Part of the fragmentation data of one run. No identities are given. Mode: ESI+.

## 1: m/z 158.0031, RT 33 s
78.9972 (12), 97.0077 (43), 106.9920 (56), 125.0025 (100)

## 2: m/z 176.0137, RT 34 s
97.0078 (22), 106.9921 (36), 125.0027 (100), 158.0031 (22), 176.0137 (17)

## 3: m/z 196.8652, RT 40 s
80.9481 (100), 152.0708 (5), 179.0454 (5), 179.0818 (13), 182.1245 (7)

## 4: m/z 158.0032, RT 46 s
78.9973 (10), 84.9599 (7), 97.0077 (41), 106.9920 (51), 125.0026 (100)

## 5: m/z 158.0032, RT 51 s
78.9972 (8), 97.0076 (40), 106.9920 (48), 125.0025 (100)

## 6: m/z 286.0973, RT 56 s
136.0619 (11), 137.0652 (56), 138.0686 (100), 139.0719 (49), 140.0756 (7), 226.1063 (8), 286.0975 (67)

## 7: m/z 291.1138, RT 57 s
140.0752 (100), 141.0605 (21), 141.0786 (92), 142.0627 (8), 291.1131 (47)

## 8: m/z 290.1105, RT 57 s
139.0719 (48), 140.0571 (20), 140.0752 (100), 141.0597 (19), 141.0785 (40), 290.1096 (65)

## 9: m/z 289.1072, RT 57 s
138.0686 (26), 139.0530 (31), 139.0718 (100), 140.0563 (53), 140.0752 (92), 141.0595 (27), 141.0784 (20), 166.0863 (5), 271.1301 (4), 289.1102 (61)

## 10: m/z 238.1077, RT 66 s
97.0285 (2), 99.0442 (2), 108.0807 (5), 124.0758 (7), 136.0758 (4), 162.0914 (2), 171.0654 (2), 174.0911 (2), 176.1077 (1), 178.0863 (24), 192.0649 (1), 192.1013 (4), 210.0766 (2), 220.0592 (2), 220.0969 (12), 220.1320 (3), 221.0911 (2), 238.1059 (100)

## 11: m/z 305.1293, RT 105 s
140.0752 (100), 141.0786 (91), 305.1277 (30)

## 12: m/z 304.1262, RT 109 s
139.0719 (46), 140.0752 (100), 141.0786 (40), 304.1247 (49)

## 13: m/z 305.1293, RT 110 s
79.0544 (6), 140.0752 (100), 141.0786 (95), 305.1272 (28)

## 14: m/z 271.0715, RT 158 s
88.0756 (1), 111.0012 (3), 125.0168 (6), 126.0246 (17), 144.0349 (1), 207.0659 (1), 208.9572 (2), 252.9292 (23), 253.0586 (2), 253.1227 (1), 254.1015 (2), 255.9164 (9), 271.0714 (100)

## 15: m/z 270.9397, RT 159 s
111.0011 (14), 125.0168 (21), 126.0246 (76), 144.0354 (5), 208.9569 (8), 252.9292 (100), 254.1013 (5), 255.9164 (35), 270.9401 (50)

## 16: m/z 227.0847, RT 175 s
83.0857 (4), 100.1121 (100), 209.1649 (31)

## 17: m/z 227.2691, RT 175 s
100.1120 (100), 209.1649 (31)

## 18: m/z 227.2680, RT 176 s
83.0857 (4), 100.1121 (100), 209.1649 (30)

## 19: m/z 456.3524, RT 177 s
100.1122 (64), 101.1154 (36), 102.1188 (6), 209.1651 (15), 210.1683 (28), 211.1711 (17), 212.1733 (6), 227.1755 (60), 228.1790 (100), 229.1814 (97), 230.1845 (48), 375.1074 (5), 393.1207 (4), 403.1001 (6), 421.1081 (10), 438.1436 (5), 439.1286 (4)

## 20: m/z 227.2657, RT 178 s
83.0857 (5), 100.1121 (100), 209.1650 (30)

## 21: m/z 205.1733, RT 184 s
100.1121 (71), 101.1153 (6), 126.0677 (5), 144.1294 (60), 159.0805 (4), 161.1560 (100), 187.1235 (8), 187.1631 (7), 205.1729 (41)

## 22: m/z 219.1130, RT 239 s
120.0806 (5), 131.0856 (6), 132.0808 (5), 145.1014 (8), 159.0918 (73), 160.0758 (100), 173.0959 (7), 177.1025 (45), 191.1052 (4), 201.0667 (15), 201.1032 (27), 201.1388 (19), 219.1151 (52)

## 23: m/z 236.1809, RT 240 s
100.1122 (7), 141.1148 (5), 147.0681 (5), 176.1069 (10), 204.1020 (100), 213.1780 (8)

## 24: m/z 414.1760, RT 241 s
245.1172 (20), 269.1189 (22), 273.1121 (27), 287.1279 (38), 297.1122 (23), 315.1224 (61), 319.1179 (34), 333.0969 (27), 333.1335 (66), 343.1178 (41), 351.1065 (23), 351.1441 (39), 361.0902 (23), 361.1285 (91), 361.1663 (21), 379.1005 (43), 379.1390 (100), 397.1533 (59)

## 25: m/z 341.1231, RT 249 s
161.0961 (42), 173.0966 (38), 189.0910 (44), 203.1061 (46), 217.0863 (57), 217.1221 (42), 231.1015 (70), 249.1105 (44), 259.0967 (66), 259.1320 (37), 277.1075 (95), 295.1172 (55), 305.1026 (56), 305.1393 (48), 309.1077 (54), 323.1141 (87), 324.1471 (48), 341.1212 (100)

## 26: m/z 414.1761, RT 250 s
227.1079 (20), 269.1172 (24), 273.1126 (24), 287.1276 (35), 301.1072 (19), 305.1382 (23), 315.1227 (42), 319.1178 (25), 333.0965 (21), 333.1335 (75), 343.1175 (35), 351.1066 (21), 351.1443 (44), 361.1283 (73), 361.1659 (28), 379.1008 (28), 379.1390 (100), 397.1527 (56)

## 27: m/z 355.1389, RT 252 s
91.1133 (41), 173.0966 (51), 187.1121 (41), 189.0912 (44), 203.1065 (51), 217.0871 (41), 217.1226 (42), 227.1067 (42), 231.1016 (56), 245.1179 (76), 273.1125 (81), 291.1232 (84), 301.1076 (45), 309.1347 (61), 319.1182 (100), 337.1299 (85), 338.1269 (54), 355.1362 (69)

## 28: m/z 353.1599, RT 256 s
157.1011 (30), 201.0909 (39), 215.1071 (43), 229.1220 (33), 243.1018 (44), 245.1180 (30), 261.1115 (41), 271.1317 (40), 289.1080 (58), 289.1444 (46), 299.1284 (30), 307.1190 (45), 317.1020 (40), 317.1396 (43), 335.1140 (69), 335.1531 (60), 336.1467 (35), 353.1628 (100)

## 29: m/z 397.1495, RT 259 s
227.1078 (31), 231.1022 (27), 245.1170 (30), 255.1028 (29), 269.1177 (37), 271.1328 (32), 273.1124 (37), 287.1281 (48), 315.1228 (58), 315.1593 (27), 319.1198 (27), 333.1343 (65), 343.1165 (27), 361.1284 (56), 361.1662 (27), 379.1385 (68), 380.1352 (28), 397.1451 (100)

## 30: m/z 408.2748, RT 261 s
113.0837 (4), 126.0914 (10), 152.1071 (5), 153.1148 (4), 278.2116 (82), 372.2534 (23), 390.1575 (5), 390.2646 (47), 391.1386 (4), 408.2772 (100)

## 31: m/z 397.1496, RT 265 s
227.1080 (44), 229.1222 (42), 241.1222 (48), 245.1168 (44), 255.1018 (44), 259.0961 (42), 269.1167 (59), 273.1125 (59), 287.1281 (62), 291.1235 (43), 301.1074 (45), 315.1227 (100), 333.1342 (99), 343.1180 (45), 351.1465 (42), 361.1284 (82), 379.1389 (99), 380.1349 (42)

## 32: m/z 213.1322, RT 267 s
76.0477 (19), 138.0920 (100), 139.0953 (11), 213.1323 (66)

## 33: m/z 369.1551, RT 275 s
89.0598 (83), 99.0806 (68), 103.0390 (86), 133.0860 (57), 199.1121 (43), 217.1223 (53), 227.1070 (49), 241.1218 (47), 245.1175 (66), 259.1329 (64), 287.1278 (96), 305.1389 (90), 315.1231 (56), 333.1337 (87), 334.1336 (44), 351.1441 (90), 352.1425 (46), 369.1519 (100)

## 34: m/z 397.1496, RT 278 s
213.0921 (38), 241.1225 (41), 255.1022 (41), 259.1328 (40), 269.1178 (50), 273.1122 (46), 287.1281 (68), 315.1228 (84), 315.1591 (50), 319.1191 (43), 333.1338 (100), 343.1527 (41), 351.1440 (50), 361.1267 (63), 361.1673 (40), 362.1268 (39), 379.1345 (81), 380.1354 (39)

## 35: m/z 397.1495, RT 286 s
173.0957 (27), 187.1119 (29), 199.1121 (33), 227.1069 (33), 231.1022 (27), 241.1216 (28), 243.1389 (26), 269.1172 (34), 273.1122 (37), 287.1282 (50), 301.1077 (28), 315.1230 (55), 333.1335 (79), 361.1287 (48), 361.1664 (27), 365.1284 (32), 379.1364 (66), 397.1436 (100)

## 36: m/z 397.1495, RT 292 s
157.1014 (39), 199.1120 (41), 227.1078 (43), 231.1023 (37), 241.1220 (54), 245.1178 (41), 269.1172 (43), 273.1122 (49), 287.1275 (49), 315.1223 (74), 315.1592 (54), 319.1188 (40), 333.1336 (96), 333.1706 (46), 351.1437 (54), 361.1285 (75), 379.1357 (100), 379.1828 (39)

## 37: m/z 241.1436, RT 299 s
107.0856 (32), 119.0857 (35), 121.1012 (41), 123.0804 (46), 135.0805 (37), 137.0961 (34), 139.0754 (30), 163.0755 (26), 165.0912 (34), 177.0912 (41), 181.0861 (100), 181.1215 (27), 183.1017 (92), 195.1015 (39), 205.1225 (39), 223.0972 (30), 223.1330 (55), 241.1420 (62)

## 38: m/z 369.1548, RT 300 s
161.0961 (30), 173.0962 (31), 203.1064 (30), 217.1226 (41), 241.1226 (31), 245.1176 (45), 259.1331 (61), 269.1175 (32), 273.1125 (34), 287.1280 (70), 305.1386 (78), 315.1228 (33), 323.1501 (36), 333.1335 (72), 334.1348 (31), 351.1445 (80), 352.1414 (32), 369.1523 (100)

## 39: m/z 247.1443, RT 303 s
124.0869 (5), 159.1171 (6), 174.0914 (14), 174.1277 (11), 176.1069 (4), 202.0833 (6), 202.1227 (100), 212.1074 (9), 230.0773 (6), 230.1178 (31), 247.1460 (74)

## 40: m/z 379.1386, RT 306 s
171.1168 (11), 199.1114 (12), 227.1069 (13), 241.1224 (15), 255.1387 (11), 269.1181 (13), 269.1523 (14), 287.1281 (15), 297.1122 (13), 297.1484 (18), 315.1232 (20), 315.1593 (20), 333.1332 (16), 343.1174 (14), 343.1542 (21), 361.1284 (25), 361.1658 (30), 379.1365 (100)

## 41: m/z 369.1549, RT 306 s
157.1013 (36), 203.1063 (41), 217.1222 (50), 231.1027 (36), 231.1383 (41), 241.1217 (38), 245.1173 (44), 259.1329 (73), 287.1279 (87), 291.1227 (43), 305.1384 (87), 315.1226 (38), 323.1497 (43), 333.1331 (76), 334.1351 (44), 351.1441 (100), 352.1436 (44), 369.1519 (90)

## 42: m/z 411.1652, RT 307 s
109.0650 (21), 128.0817 (53), 171.1167 (23), 213.1281 (22), 269.1176 (28), 283.1334 (24), 287.1277 (28), 301.1440 (24), 311.1285 (21), 329.1382 (48), 333.1338 (23), 347.1495 (47), 365.1609 (28), 375.1426 (53), 376.1408 (22), 393.1532 (46), 394.1544 (26), 411.1620 (100)

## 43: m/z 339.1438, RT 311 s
145.1013 (17), 159.1169 (15), 173.0962 (16), 187.1119 (16), 215.1067 (17), 229.1228 (21), 233.1167 (19), 247.1333 (16), 257.1175 (27), 261.1114 (15), 275.1281 (35), 293.1387 (23), 303.1230 (26), 303.1591 (17), 321.1341 (37), 321.1692 (15), 322.1667 (19), 339.1419 (100)

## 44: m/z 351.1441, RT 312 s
157.1012 (12), 199.1119 (13), 213.1271 (12), 227.1066 (14), 241.1227 (15), 245.1164 (16), 259.1329 (19), 269.1175 (13), 269.1531 (12), 273.1122 (11), 287.1278 (29), 287.1638 (14), 305.1385 (25), 315.1221 (22), 315.1589 (17), 333.1333 (36), 333.1708 (21), 351.1418 (100)

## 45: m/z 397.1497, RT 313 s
215.1067 (49), 245.1164 (53), 255.1371 (49), 273.1120 (68), 273.1488 (49), 287.1278 (72), 301.1436 (48), 315.1225 (73), 315.1590 (81), 333.1327 (100), 333.1699 (70), 343.1539 (62), 351.1434 (53), 361.1257 (68), 361.1653 (64), 362.1682 (71), 379.1336 (86), 379.1818 (75)

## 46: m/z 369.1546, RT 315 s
109.0649 (41), 203.1064 (46), 217.1223 (49), 227.1078 (42), 245.1176 (66), 259.1330 (70), 273.1122 (51), 277.1435 (41), 287.1277 (79), 291.1227 (44), 305.1381 (93), 323.1500 (45), 333.1337 (88), 334.1357 (41), 337.0941 (43), 351.1440 (100), 352.1438 (51), 369.1495 (97)

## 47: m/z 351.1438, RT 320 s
171.1169 (11), 199.1118 (11), 227.1073 (11), 241.1225 (17), 245.1170 (15), 259.1328 (17), 269.1193 (11), 269.1527 (13), 273.1124 (11), 287.1278 (25), 287.1639 (15), 291.1235 (11), 305.1385 (23), 315.1227 (18), 315.1589 (15), 333.1337 (36), 333.1701 (19), 351.1419 (100)

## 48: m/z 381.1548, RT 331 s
189.0912 (19), 229.1224 (24), 243.1377 (22), 257.1172 (24), 271.1327 (34), 289.1443 (24), 299.1285 (28), 299.1645 (22), 303.1230 (20), 317.1383 (47), 317.1746 (21), 335.1484 (27), 345.1331 (27), 345.1703 (19), 349.1234 (22), 363.1431 (57), 363.1825 (26), 381.1523 (100)

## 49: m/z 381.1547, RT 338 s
215.1073 (17), 229.1226 (20), 243.1378 (17), 257.1176 (17), 257.1531 (17), 271.1329 (29), 289.1441 (20), 299.1279 (26), 299.1641 (23), 317.1381 (36), 317.1744 (20), 335.1485 (26), 345.1335 (29), 345.1703 (27), 349.1275 (16), 363.1434 (41), 363.1817 (27), 381.1520 (100)

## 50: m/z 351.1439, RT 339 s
171.1165 (14), 199.1122 (12), 227.1073 (14), 241.1223 (13), 245.1174 (13), 247.1309 (16), 259.1332 (15), 269.1197 (12), 269.1535 (13), 273.1132 (11), 287.1279 (22), 287.1645 (19), 305.1380 (21), 315.1227 (16), 315.1590 (22), 333.1332 (29), 333.1702 (24), 351.1417 (100)

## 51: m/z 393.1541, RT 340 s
199.1124 (9), 241.1221 (11), 255.1381 (14), 283.1331 (15), 283.1693 (9), 287.1279 (12), 301.1432 (13), 311.1278 (12), 311.1643 (13), 315.1233 (9), 329.1387 (17), 329.1743 (12), 347.1492 (16), 357.1314 (12), 357.1714 (13), 375.1405 (26), 375.1878 (13), 393.1521 (100)

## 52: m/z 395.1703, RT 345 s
109.0650 (19), 157.1020 (17), 215.1066 (16), 243.1374 (19), 257.1537 (18), 271.1329 (30), 285.1486 (30), 299.1281 (21), 303.1590 (20), 313.1436 (34), 317.1391 (21), 331.1543 (46), 341.1386 (20), 349.1655 (24), 359.1487 (32), 359.1864 (16), 377.1598 (44), 395.1677 (100)

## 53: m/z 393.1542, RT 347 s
227.1069 (10), 255.1379 (10), 269.1181 (10), 283.1332 (12), 287.1276 (8), 301.1434 (11), 311.1273 (9), 311.1642 (15), 315.1268 (8), 329.1386 (18), 329.1751 (12), 331.1539 (9), 347.1492 (17), 357.1313 (12), 357.1709 (11), 375.1392 (23), 375.1863 (16), 393.1521 (100)

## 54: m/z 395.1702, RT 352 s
119.0856 (18), 171.1164 (17), 213.1278 (17), 229.1225 (18), 243.1379 (21), 267.1389 (18), 271.1324 (25), 285.1485 (28), 299.1283 (17), 303.1591 (18), 313.1434 (27), 317.1379 (18), 331.1539 (42), 335.1505 (18), 349.1659 (25), 359.1488 (43), 377.1590 (42), 395.1676 (100)

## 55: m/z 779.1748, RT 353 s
177.0879 (5), 259.2563 (5), 284.1833 (5), 309.2990 (5), 335.1465 (6), 375.8387 (5), 445.1832 (26), 479.1857 (15), 761.1589 (10), 779.1734 (100)

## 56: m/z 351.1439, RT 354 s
157.1015 (13), 171.1172 (13), 199.1115 (11), 213.1275 (12), 241.1222 (13), 245.1164 (11), 245.1537 (11), 259.1335 (17), 269.1524 (13), 273.1472 (13), 287.1281 (22), 287.1640 (21), 305.1382 (24), 305.1750 (13), 315.1596 (22), 333.1328 (28), 333.1699 (29), 351.1417 (100)

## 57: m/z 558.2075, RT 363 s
158.0964 (4), 160.1120 (7), 186.1277 (6), 188.1433 (5), 200.1434 (10), 212.1434 (10), 214.1591 (8), 215.1671 (8), 226.1592 (9), 228.1748 (28), 412.2847 (11), 430.2952 (100), 558.2073 (94)

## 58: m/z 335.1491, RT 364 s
145.1009 (10), 159.1169 (10), 171.1170 (11), 185.1326 (11), 187.1125 (10), 215.1073 (10), 229.1220 (14), 243.1376 (21), 257.1167 (11), 271.1330 (20), 271.1694 (15), 289.1436 (24), 299.1278 (14), 299.1641 (10), 302.9621 (12), 317.1381 (29), 317.1749 (21), 335.1471 (100)

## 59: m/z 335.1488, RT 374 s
107.0856 (12), 149.0963 (17), 159.1169 (10), 171.1169 (8), 211.1125 (8), 215.1427 (10), 229.1221 (12), 243.1379 (16), 257.1172 (9), 261.1487 (10), 271.1331 (18), 271.1694 (13), 289.1437 (34), 299.1280 (10), 299.1645 (13), 317.1384 (22), 317.1756 (17), 335.1470 (100)

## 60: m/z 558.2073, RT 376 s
160.1122 (8), 186.1278 (16), 188.1434 (5), 200.1434 (10), 212.1434 (10), 214.1590 (6), 215.1671 (7), 226.1591 (17), 228.1749 (27), 372.2537 (6), 412.2847 (7), 430.2955 (94), 558.2078 (100)

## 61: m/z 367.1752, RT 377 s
117.0910 (100), 119.0856 (29), 123.0807 (26), 157.1011 (27), 173.0961 (27), 175.1335 (26), 243.1389 (35), 257.1540 (36), 271.1328 (28), 285.1487 (52), 289.1435 (31), 303.1594 (58), 321.1700 (31), 331.1541 (47), 332.1866 (58), 349.1645 (71), 350.1617 (30), 367.1731 (89)

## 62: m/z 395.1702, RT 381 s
107.0855 (18), 109.0650 (17), 123.0805 (17), 161.0967 (17), 171.1168 (17), 215.1074 (16), 225.1282 (17), 271.1326 (20), 285.1489 (25), 303.1588 (17), 313.1429 (24), 317.1385 (17), 331.1541 (31), 349.1643 (20), 359.1482 (37), 377.1563 (43), 378.1581 (19), 395.1663 (100)

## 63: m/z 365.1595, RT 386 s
159.0807 (13), 171.1165 (13), 174.1043 (15), 241.1225 (14), 255.1384 (15), 273.1487 (18), 283.1328 (16), 283.1691 (14), 301.1431 (25), 301.1795 (19), 319.1530 (16), 319.1902 (16), 329.1378 (24), 329.1752 (22), 333.1322 (13), 347.1485 (30), 347.1863 (23), 365.1572 (100)

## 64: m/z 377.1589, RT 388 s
157.1012 (6), 159.1164 (6), 171.1169 (5), 185.0962 (5), 229.1224 (5), 253.1232 (6), 267.1385 (8), 269.1538 (5), 285.1488 (9), 299.1278 (7), 313.1436 (10), 313.1800 (8), 331.1540 (12), 341.1432 (7), 341.1739 (7), 359.1481 (15), 359.1864 (10), 377.1574 (100)

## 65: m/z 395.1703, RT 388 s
109.0649 (23), 121.1013 (15), 171.1173 (17), 229.1236 (17), 271.1334 (19), 285.1490 (28), 289.1442 (17), 299.1647 (15), 303.1597 (18), 313.1424 (17), 313.1799 (17), 317.1378 (17), 331.1538 (31), 335.1488 (15), 349.1629 (21), 359.1494 (25), 377.1566 (30), 395.1664 (100)

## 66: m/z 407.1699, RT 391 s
95.0856 (9), 107.0855 (9), 123.0805 (10), 157.1014 (10), 171.1171 (9), 199.1116 (9), 269.1538 (9), 297.1485 (8), 315.1580 (11), 325.1798 (11), 343.1554 (11), 343.1917 (10), 371.1463 (10), 371.1868 (9), 375.1433 (9), 389.1534 (22), 389.2032 (16), 407.1674 (100)

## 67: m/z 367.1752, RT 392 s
123.0804 (17), 133.1014 (15), 159.1174 (17), 187.1115 (18), 229.1225 (16), 237.1102 (21), 257.1542 (26), 261.1486 (17), 271.1331 (18), 285.1486 (24), 289.1436 (17), 303.1600 (31), 321.1695 (18), 331.1538 (31), 349.1262 (17), 349.1650 (39), 350.1668 (26), 367.1729 (100)

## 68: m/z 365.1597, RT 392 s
119.0859 (10), 157.1012 (11), 159.1171 (10), 171.1165 (11), 185.1331 (11), 255.1389 (10), 259.1326 (12), 273.1493 (11), 283.1689 (11), 301.1431 (18), 301.1796 (15), 319.1547 (13), 329.1384 (12), 329.1750 (17), 333.1331 (11), 347.1484 (24), 347.1864 (23), 365.1575 (100)

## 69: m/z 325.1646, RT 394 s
109.0649 (31), 119.0860 (27), 123.0803 (32), 161.0961 (23), 173.1325 (30), 177.0912 (25), 205.1219 (24), 219.1376 (26), 229.1226 (22), 233.1539 (36), 237.1100 (24), 243.1377 (37), 247.1331 (35), 261.1486 (75), 279.1592 (26), 289.1434 (30), 307.1540 (59), 325.1624 (100)

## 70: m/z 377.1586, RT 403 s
109.0649 (8), 239.1431 (7), 243.1385 (7), 253.1223 (7), 257.1540 (7), 271.1329 (8), 285.1484 (10), 295.1690 (7), 313.1435 (14), 313.1796 (9), 331.1534 (11), 331.1908 (9), 341.1371 (8), 341.1750 (12), 345.1331 (7), 359.1478 (18), 359.1861 (15), 377.1573 (100)

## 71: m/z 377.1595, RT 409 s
95.0856 (6), 107.0855 (7), 119.0853 (7), 133.1009 (6), 225.1273 (7), 267.1384 (8), 271.1687 (7), 281.1529 (6), 285.1487 (6), 299.1283 (6), 313.1434 (9), 313.1798 (10), 317.1380 (6), 331.1535 (10), 341.1747 (11), 359.1476 (15), 359.1864 (16), 377.1571 (100)

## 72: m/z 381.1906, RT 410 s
95.0855 (53), 107.0855 (22), 109.0650 (22), 133.1015 (21), 135.0807 (23), 209.0787 (29), 257.1532 (25), 271.1695 (21), 285.1491 (24), 299.1647 (31), 303.1585 (21), 317.1748 (35), 335.1855 (25), 345.1698 (44), 346.1723 (36), 363.1800 (54), 364.1840 (26), 381.1883 (100)

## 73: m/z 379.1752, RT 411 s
107.0856 (12), 109.0649 (11), 121.1012 (11), 157.1014 (11), 159.1170 (11), 171.1164 (11), 273.1485 (14), 287.1645 (12), 297.1486 (12), 301.1435 (15), 315.1590 (23), 319.1540 (15), 333.1696 (14), 343.1532 (17), 361.1646 (28), 361.2058 (12), 362.1658 (11), 379.1731 (100)

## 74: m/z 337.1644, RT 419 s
107.0856 (17), 109.1015 (15), 145.1012 (12), 171.1171 (11), 213.1272 (23), 217.1221 (13), 227.1438 (13), 231.1382 (24), 245.1537 (19), 255.1384 (15), 259.1330 (100), 273.1484 (33), 291.1595 (18), 301.1432 (25), 301.1800 (13), 319.1539 (65), 319.1900 (19), 337.1624 (78)

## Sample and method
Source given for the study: environmental samples
Instrument: Q Exactive
Material: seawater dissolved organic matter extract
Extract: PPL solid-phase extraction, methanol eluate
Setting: dark incubation experiment
Title: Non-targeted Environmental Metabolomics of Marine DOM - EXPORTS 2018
